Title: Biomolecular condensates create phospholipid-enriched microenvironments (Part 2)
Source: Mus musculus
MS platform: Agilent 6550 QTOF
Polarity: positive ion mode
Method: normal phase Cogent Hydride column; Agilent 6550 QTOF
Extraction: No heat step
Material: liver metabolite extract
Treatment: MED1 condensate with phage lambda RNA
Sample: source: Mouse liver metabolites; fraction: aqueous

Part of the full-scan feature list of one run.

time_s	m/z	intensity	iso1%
95	111.1	1.7e4	-
95	141.1	1.7e4	-
95	139.1	1.7e4	-
95	273.2	1.5e4	-
95	427.4	1.5e4	-
95	430.4	1.4e4	-
95	425.4	1.4e4	-
95	371.3	1.4e4	-
95	165.1	1.3e4	-
95	86.1	1.3e4	-
95	442.4	1.2e4	-
95	792.6	1.2e4	-
95	202.1	1.2e4	-
95	304.2	1.1e4	-
95	292.2	1.1e4	-
95	272.3	1.0e4	-
95	219.1	9.9e3	-
95	481.4	9.0e3	-
96	314.3	3.4e4	-
96	380.3	3.2e4	-
96	243.2	3.1e4	-
96	458.4	2.5e4	-
96	139.1	1.7e4	-
96	268.2	1.3e4	-
96	801.6	1.1e4	-
97	175.1	2.8e4	-
97	473.3	2.0e4	-
97	418.0	1.3e4	-
97	264.2	1.3e4	-
97	380.0	9.9e3	-
98	254.2	3.0e4	-
98	419.2	2.8e4	-
98	452.4	2.8e4	-
98	419.1	2.5e4	-
98	179.1	1.8e4	-
98	722.5	1.2e4	-
98	638.3	1.1e4	-
98	383.4	1.0e4	-
99	388.3	3.0e4	-
99	276.2	2.6e4	-
99	200.2	2.2e4	-
99	437.4	2.1e4	-
99	288.2	1.8e4	-
99	279.2	1.7e4	-
99	344.3	1.4e4	-
99	265.0	1.2e4	-
99	441.4	1.2e4	-
99	179.1	1.2e4	-
99	579.5	1.1e4	-
99	697.4	1.1e4	-
99	656.3	9.4e3	-
99	259.2	9.4e3	-
100	268.0	3.5e4	-
100	151.0	2.7e4	-
100	331.3	2.7e4	-
100	580.5	2.4e4	-
100	46.1	1.5e4	-
100	580.6	1.3e4	-
100	669.3	1.3e4	-
100	151.1	1.1e4	-
100	496.5	1.0e4	-
100	119.1	9.1e3	-
100	166.1	8.0e3	-
101	524.5	3.5e4	-
101	316.3	2.4e4	-
101	453.4	2.4e4	-
101	314.1	1.9e4	-
101	348.3	1.2e4	-
102	35.1	1.6e4	-
102	224.1	1.1e4	-
104	177.1	3.4e4	-
107	600.5	3.3e4	-
108	315.2	3.0e4	-
108	187.1	2.7e4	-
111	100.1	2.7e4	-
111	118.1	2.6e4	-
111	142.1	2.3e4	-
111	644.5	1.9e4	-
112	86.1	2.8e4	-
112	199.1	2.4e4	-
112	722.5	2.3e4	-
115	419.1	3.4e4	-
115	167.1	2.7e4	-
115	200.1	1.9e4	-
116	145.1	3.3e4	-
116	286.2	2.8e4	-
116	272.2	2.5e4	-
116	328.3	2.4e4	-
116	237.2	2.2e4	-
116	318.2	2.1e4	-
117	314.3	3.0e4	-
117	371.3	3.0e4	-
117	372.3	2.6e4	-
117	342.1	2.5e4	-
117	216.2	2.1e4	-
117	232.1	1.9e4	-
117	156.1	1.9e4	-
117	647.5	1.6e4	-
117	304.2	1.6e4	-
118	209.2	3.5e4	-
118	329.3	3.4e4	-
118	243.2	2.7e4	-
118	370.3	2.4e4	-
118	258.2	2.4e4	-
118	287.2	2.4e4	-
118	215.1	2.2e4	-
118	202.1	1.9e4	-
118	281.2	1.8e4	-
118	398.4	1.4e4	-
119	181.1	3.0e4	-
119	344.3	3.0e4	-
119	369.3	2.9e4	-
119	200.1	2.3e4	-
119	197.1	2.3e4	-
119	353.3	2.0e4	-
119	397.4	2.0e4	-
119	381.3	1.9e4	-
119	411.4	1.6e4	-
120	230.2	2.6e4	-
120	253.2	2.5e4	-
120	239.2	2.3e4	-
120	318.2	2.2e4	-
120	193.1	1.5e4	-
121	343.3	3.2e4	-
121	372.3	3.1e4	-
121	223.2	2.9e4	-
121	342.3	2.7e4	-
121	383.4	2.6e4	-
121	253.2	2.4e4	-
121	397.3	1.8e4	-
121	137.1	1.7e4	-
121	298.2	1.5e4	-
121	430.4	1.5e4	-
121	284.3	1.4e4	-
121	413.4	1.4e4	-
121	473.3	1.3e4	-
122	371.3	3.2e4	-
122	246.2	2.9e4	-
122	260.2	2.8e4	-
122	357.3	2.6e4	-
122	302.2	2.5e4	-
122	369.3	2.3e4	-
122	225.2	2.3e4	-
122	274.2	2.1e4	-
122	385.3	2.1e4	-
122	416.3	2.0e4	-
122	291.2	2.0e4	-
122	414.4	1.8e4	-
122	265.2	1.7e4	-
122	411.4	1.6e4	-
122	492.4	1.4e4	-
122	173.1	1.4e4	-
122	119.1	1.3e4	-
123	316.2	2.7e4	-
123	259.2	1.8e4	-
124	328.3	2.8e4	-
124	358.3	2.8e4	-
124	273.2	2.5e4	-
124	301.2	2.4e4	-
124	356.3	2.3e4	-
124	111.0	2.1e4	-
124	351.2	2.1e4	-
124	400.3	2.0e4	-
124	309.2	1.5e4	-
124	409.4	1.5e4	-
124	428.4	1.4e4	-
124	427.4	1.3e4	-
125	311.3	3.5e4	-
125	370.3	3.3e4	-
125	229.1	3.3e4	-
125	332.2	3.1e4	-
125	237.1	3.1e4	-
125	342.3	2.8e4	-
125	286.2	2.7e4	-
125	225.1	2.7e4	-
125	788.6	2.5e4	-
125	259.2	2.3e4	-
125	416.2	2.3e4	-
125	402.3	2.3e4	-
125	367.3	2.0e4	-
125	185.1	1.9e4	-
125	229.2	1.8e4	-
125	179.1	1.7e4	-
125	399.3	1.5e4	-
125	367.4	1.4e4	-
126	570.5	3.6e4	-
126	287.2	3.2e4	-
126	355.3	3.0e4	-
126	272.2	3.0e4	-
126	384.3	1.7e4	-
127	330.3	3.5e4	-
127	346.3	3.2e4	-
127	199.1	3.1e4	-
127	360.3	3.0e4	-
127	186.1	2.4e4	-
127	153.1	1.6e4	-
127	395.4	1.5e4	-
128	273.2	2.3e4	-
128	253.2	2.2e4	-
129	301.2	3.6e4	-
